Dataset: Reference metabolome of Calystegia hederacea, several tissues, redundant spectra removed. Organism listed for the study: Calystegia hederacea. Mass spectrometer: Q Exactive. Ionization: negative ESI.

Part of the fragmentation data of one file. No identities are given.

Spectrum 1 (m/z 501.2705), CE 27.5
mass/charge    Relative
-----------------------
     59.014        1000

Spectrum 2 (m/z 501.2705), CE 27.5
mass/charge    Relative
-----------------------
     59.014        1000

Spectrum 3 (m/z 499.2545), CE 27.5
mass/charge    Relative
-----------------------
     59.014        1000

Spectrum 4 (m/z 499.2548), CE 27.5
mass/charge    Relative
-----------------------
     59.014        1000

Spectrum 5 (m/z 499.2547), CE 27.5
mass/charge    Relative
-----------------------
     59.014        1000

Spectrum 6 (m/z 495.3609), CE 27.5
mass/charge    Relative
-----------------------
    418.262         809
    178.925         787
    178.832         688
     61.988        1000

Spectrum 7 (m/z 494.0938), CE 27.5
mass/charge    Relative
-----------------------
    431.098         188
    285.040          87
    284.033         110
    255.030          93
    227.035          60
     61.988        1000

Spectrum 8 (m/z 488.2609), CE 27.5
mass/charge    Relative
-----------------------
    253.217          96
     61.988        1000

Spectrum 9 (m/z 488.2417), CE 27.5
mass/charge    Relative
-----------------------
    488.241         197
    292.200          65
    291.196        1000
    214.049          50
    195.139          64
    160.842          60
    111.082         103
     78.959         111
     59.014          47

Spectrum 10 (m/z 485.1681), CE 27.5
mass/charge    Relative
-----------------------
    191.056          84
     96.969         201
     96.960        1000
     85.029          43
     78.959         116

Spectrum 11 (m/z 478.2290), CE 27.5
mass/charge    Relative
-----------------------
     61.988        1000

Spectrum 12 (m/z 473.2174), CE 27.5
mass/charge    Relative
-----------------------
     59.014        1000

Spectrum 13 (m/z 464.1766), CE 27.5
mass/charge    Relative
-----------------------
     61.988        1000
     59.014         177

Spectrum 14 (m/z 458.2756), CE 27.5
mass/charge    Relative
-----------------------
     61.988        1000

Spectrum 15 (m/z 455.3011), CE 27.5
mass/charge    Relative
-----------------------
    277.217         185
     59.014        1000

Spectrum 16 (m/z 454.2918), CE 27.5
mass/charge    Relative
-----------------------
     61.988        1000

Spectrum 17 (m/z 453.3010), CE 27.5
mass/charge    Relative
-----------------------
    453.300        1000
    101.001           6
     83.050          11
     61.988          15

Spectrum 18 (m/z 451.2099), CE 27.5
mass/charge    Relative
-----------------------
    279.157         370
    225.113         346
    210.847         413
    199.097         674
    152.996         632
    137.883         336
    126.053         368
     96.960        1000
     77.904         333
     61.988         488
     59.014         769

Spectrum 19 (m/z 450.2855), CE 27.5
mass/charge    Relative
-----------------------
     61.988        1000

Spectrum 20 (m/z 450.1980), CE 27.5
mass/charge    Relative
-----------------------
     63.993          66
     61.988        1000
     59.014         161

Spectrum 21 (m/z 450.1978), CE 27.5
mass/charge    Relative
-----------------------
     61.988        1000

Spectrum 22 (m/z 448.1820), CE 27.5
mass/charge    Relative
-----------------------
     61.988        1000
     59.014         167

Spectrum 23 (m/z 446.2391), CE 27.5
mass/charge    Relative
-----------------------
    301.036          47
    300.027          60
    271.024          44
    171.006          59
    152.996        1000
     96.970          61
     78.959         516
     61.988         903
     59.014          62

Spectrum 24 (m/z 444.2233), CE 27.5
mass/charge    Relative
-----------------------
     96.960          44
     61.988        1000
     59.014          49

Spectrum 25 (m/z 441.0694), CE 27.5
mass/charge    Relative
-----------------------
     96.969         133
     96.960        1000
     78.959          78

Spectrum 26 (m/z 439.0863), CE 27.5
mass/charge    Relative
-----------------------
     96.970        1000
     96.960         390
     78.959         453

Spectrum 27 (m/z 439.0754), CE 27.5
mass/charge    Relative
-----------------------
     96.969         888
     96.960        1000
     78.959         395

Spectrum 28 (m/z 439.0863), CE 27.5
mass/charge    Relative
-----------------------
     96.970        1000
     96.960         265
     78.959         458

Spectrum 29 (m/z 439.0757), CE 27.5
mass/charge    Relative
-----------------------
     96.969         314
     96.960        1000
     78.959         149

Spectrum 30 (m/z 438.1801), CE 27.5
mass/charge    Relative
-----------------------
    218.097          72
    126.579          63
    113.485          71
     70.573         200
     61.988        1000
     60.416          68
     55.662          71

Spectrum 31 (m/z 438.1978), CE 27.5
mass/charge    Relative
-----------------------
    375.202          67
     61.988        1000
     59.014          49

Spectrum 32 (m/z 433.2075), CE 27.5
mass/charge    Relative
-----------------------
     59.014        1000

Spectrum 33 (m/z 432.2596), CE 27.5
mass/charge    Relative
-----------------------
     61.988        1000
     59.014         120

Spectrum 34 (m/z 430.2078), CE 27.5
mass/charge    Relative
-----------------------
    164.072        1000
    147.045         346
     88.988          65
     72.009         103

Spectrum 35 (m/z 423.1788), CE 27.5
mass/charge    Relative
-----------------------
    423.181        1000
    387.166         417
    186.920         168
    158.873         188
    138.915         179
     59.014         605
     53.935         180

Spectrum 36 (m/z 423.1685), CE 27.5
mass/charge    Relative
-----------------------
    363.148          52
     96.969         227
     96.960        1000
     78.959         137

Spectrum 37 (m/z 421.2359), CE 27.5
mass/charge    Relative
-----------------------
    313.921         302
    152.996         252
    121.029         578
    111.008         839
     88.988         422
     78.959         278
     61.988         583
     59.014        1000

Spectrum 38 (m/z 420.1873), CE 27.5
mass/charge    Relative
-----------------------
    229.108          52
    201.113          44
     61.988        1000

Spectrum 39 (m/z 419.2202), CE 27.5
mass/charge    Relative
-----------------------
     69.553        1000
     61.988         179
     59.014         368

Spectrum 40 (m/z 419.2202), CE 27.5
mass/charge    Relative
-----------------------
     59.014        1000

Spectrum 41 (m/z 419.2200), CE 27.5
mass/charge    Relative
-----------------------
    383.108          76
    351.002          52
    157.863          48
     59.014        1000

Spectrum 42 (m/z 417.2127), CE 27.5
mass/charge    Relative
-----------------------
     59.014        1000

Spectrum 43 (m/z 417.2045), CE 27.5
mass/charge    Relative
-----------------------
    397.334         151
    255.030         249
    227.034         136
    147.879         117
     96.960         117
     61.989         212
     59.014        1000
     58.950         100
     52.965         119

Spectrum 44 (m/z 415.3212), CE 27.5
mass/charge    Relative
-----------------------
    415.321        1000
     90.859           6
     59.014          27

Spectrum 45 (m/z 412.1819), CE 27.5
mass/charge    Relative
-----------------------
     61.988        1000

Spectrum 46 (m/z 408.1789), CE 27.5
mass/charge    Relative
-----------------------
     61.988        1000

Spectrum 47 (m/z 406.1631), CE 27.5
mass/charge    Relative
-----------------------
     61.988        1000

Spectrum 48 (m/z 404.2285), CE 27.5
mass/charge    Relative
-----------------------
     61.988        1000

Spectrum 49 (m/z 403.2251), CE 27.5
mass/charge    Relative
-----------------------
    161.024          40
     96.960         532
     80.965         123
     79.957        1000
     61.988         135
     59.014         140

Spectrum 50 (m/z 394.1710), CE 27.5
mass/charge    Relative
-----------------------
     61.988        1000
     59.014         109

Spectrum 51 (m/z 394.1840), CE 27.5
mass/charge    Relative
-----------------------
    394.184          53
     61.988        1000

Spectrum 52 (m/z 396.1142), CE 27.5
mass/charge    Relative
-----------------------
     61.988        1000
     59.014         199

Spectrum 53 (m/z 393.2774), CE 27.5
mass/charge    Relative
-----------------------
    362.261         675
    179.479         631
     74.365         706
     71.494        1000
     61.988         557
     61.861         527

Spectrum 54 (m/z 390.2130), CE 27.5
mass/charge    Relative
-----------------------
     61.988        1000

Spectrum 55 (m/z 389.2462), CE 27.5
mass/charge    Relative
-----------------------
    179.633         344
    159.619         316
    158.340         371
    114.174         337
     71.174         554
     59.014        1000

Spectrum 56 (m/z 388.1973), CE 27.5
mass/charge    Relative
-----------------------
     61.988        1000

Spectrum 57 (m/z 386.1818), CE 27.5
mass/charge    Relative
-----------------------
     61.988        1000

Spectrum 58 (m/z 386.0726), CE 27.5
mass/charge    Relative
-----------------------
     61.988        1000

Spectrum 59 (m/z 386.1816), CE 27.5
mass/charge    Relative
-----------------------
     61.988        1000

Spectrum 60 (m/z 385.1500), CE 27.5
mass/charge    Relative
-----------------------
     59.014        1000

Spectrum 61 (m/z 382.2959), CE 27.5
mass/charge    Relative
-----------------------
     59.014        1000

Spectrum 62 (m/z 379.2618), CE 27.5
mass/charge    Relative
-----------------------
    271.253         858
    152.129         922
    115.889        1000
    111.958         793
     86.105         821
     61.988         985
     53.002         795

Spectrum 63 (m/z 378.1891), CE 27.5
mass/charge    Relative
-----------------------
    378.189          74
     61.988        1000

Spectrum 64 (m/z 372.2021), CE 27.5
mass/charge    Relative
-----------------------
     69.436          97
     61.988        1000

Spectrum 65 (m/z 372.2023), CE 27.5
mass/charge    Relative
-----------------------
     61.988        1000

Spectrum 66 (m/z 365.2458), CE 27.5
mass/charge    Relative
-----------------------
    225.798         684
    187.367         612
    156.809         828
    145.573         812
    106.835         673
     78.156         718
     71.613        1000
     59.014         678
     50.320         646

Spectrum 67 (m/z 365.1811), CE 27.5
mass/charge    Relative
-----------------------
     59.014        1000

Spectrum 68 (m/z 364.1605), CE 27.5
mass/charge    Relative
-----------------------
     61.988        1000
     59.014         180

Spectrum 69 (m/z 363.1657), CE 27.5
mass/charge    Relative
-----------------------
     59.014        1000

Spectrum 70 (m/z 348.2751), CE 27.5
mass/charge    Relative
-----------------------
     59.014        1000

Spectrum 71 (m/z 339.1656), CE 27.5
mass/charge    Relative
-----------------------
    279.145          75
    178.023          53
    177.019        1000
    133.029          89
     59.014         848

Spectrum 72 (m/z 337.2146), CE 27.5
mass/charge    Relative
-----------------------
    174.178         147
     59.014        1000

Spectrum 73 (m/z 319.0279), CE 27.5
mass/charge    Relative
-----------------------
    112.986        1000
     68.996         684

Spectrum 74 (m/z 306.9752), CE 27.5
mass/charge    Relative
-----------------------
    306.974         178
    206.974         217
    164.964         538
     61.988        1000

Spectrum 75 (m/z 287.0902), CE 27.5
mass/charge    Relative
-----------------------
    287.089         817
    125.024        1000
     78.959         284
     73.029         266
     59.014         261

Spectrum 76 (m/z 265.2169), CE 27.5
mass/charge    Relative
-----------------------
    265.217        1000
     96.960         189
     59.014          79

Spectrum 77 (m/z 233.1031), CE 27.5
mass/charge    Relative
-----------------------
    233.103        1000
    218.073          52
    217.072         887
    149.009         635
    134.994          71
     74.991          71
     59.014          73

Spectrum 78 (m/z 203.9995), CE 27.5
mass/charge    Relative
-----------------------
     61.988        1000
     60.017          55
     59.014         148

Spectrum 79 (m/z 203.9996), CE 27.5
mass/charge    Relative
-----------------------
     61.988        1000
     60.017          51
     59.014         123

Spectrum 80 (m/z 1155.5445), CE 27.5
mass/charge    Relative
-----------------------
    578.271         103
    577.268        1000
    225.007         156
    164.986          76
    152.986          48
     94.981          97
     80.965         350
     79.957          62

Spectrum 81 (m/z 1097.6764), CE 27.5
mass/charge    Relative
-----------------------
    578.270         294
    577.268         292
    505.312          58
    504.309         818
    280.236          51
    279.232        1000
    225.007          72
     94.981          45
     80.965         177
     78.959          58

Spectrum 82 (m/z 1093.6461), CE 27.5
mass/charge    Relative
-----------------------
    576.330          44
    503.297          61
    502.293         954
    278.220          48
    277.217        1000
     78.959          72

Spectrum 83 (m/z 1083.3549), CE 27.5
mass/charge    Relative
-----------------------
    610.148          88
    609.145        1000
    447.093          52
    301.035         284
    300.027         720
    271.024         348
    255.030         172
    243.029          54
    151.004          75

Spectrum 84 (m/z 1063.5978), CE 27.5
mass/charge    Relative
-----------------------
    954.706          62
    556.989          57
    550.286         100
    549.284        1000
    280.306          55
    277.217         299
    205.886          55
    152.996         215
    116.039          56
     96.960          54
     78.959         130

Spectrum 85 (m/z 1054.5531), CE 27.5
mass/charge    Relative
-----------------------
    578.271          86
    577.268        1000
    225.007         141
    164.986          59
     94.981          74
     80.965         284
     79.957          50

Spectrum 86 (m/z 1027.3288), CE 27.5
mass/charge    Relative
-----------------------
    611.152         109
    610.149         131
    609.145         381
    417.176        1000
    301.033         159
    300.027         357
    271.025         184
    255.029          86
    243.123         416
    199.134          71
    183.102         186
    181.123          96
    173.045          97
    139.113         128

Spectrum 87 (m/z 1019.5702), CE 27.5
mass/charge    Relative
-----------------------
    506.260          59
    505.257        1000
    278.220          47
    277.217         896
    152.996         155
     96.960          57
     78.959         110

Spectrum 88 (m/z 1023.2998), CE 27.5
mass/charge    Relative
-----------------------
    560.209          71
    559.206        1000
    463.088          47
    225.007         129
    164.986          50
     94.981          67
     80.965         235
     79.957          40

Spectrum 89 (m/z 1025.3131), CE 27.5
mass/charge    Relative
-----------------------
    610.148          86
    609.145        1000
    301.034         188
    300.027         662
    271.024         299
    255.029         136
    243.029          50
    173.045          46
    151.004          60

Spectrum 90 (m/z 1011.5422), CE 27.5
mass/charge    Relative
-----------------------
    560.209          60
    559.206        1000
    225.007         118
    164.986          51
     94.981          66
     80.965         258
     79.957          44

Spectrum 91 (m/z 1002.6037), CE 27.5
mass/charge    Relative
-----------------------
    482.259          55
    481.257        1000
    253.217         212
    245.043         505
    171.006         108
    152.996         377
     78.959         255
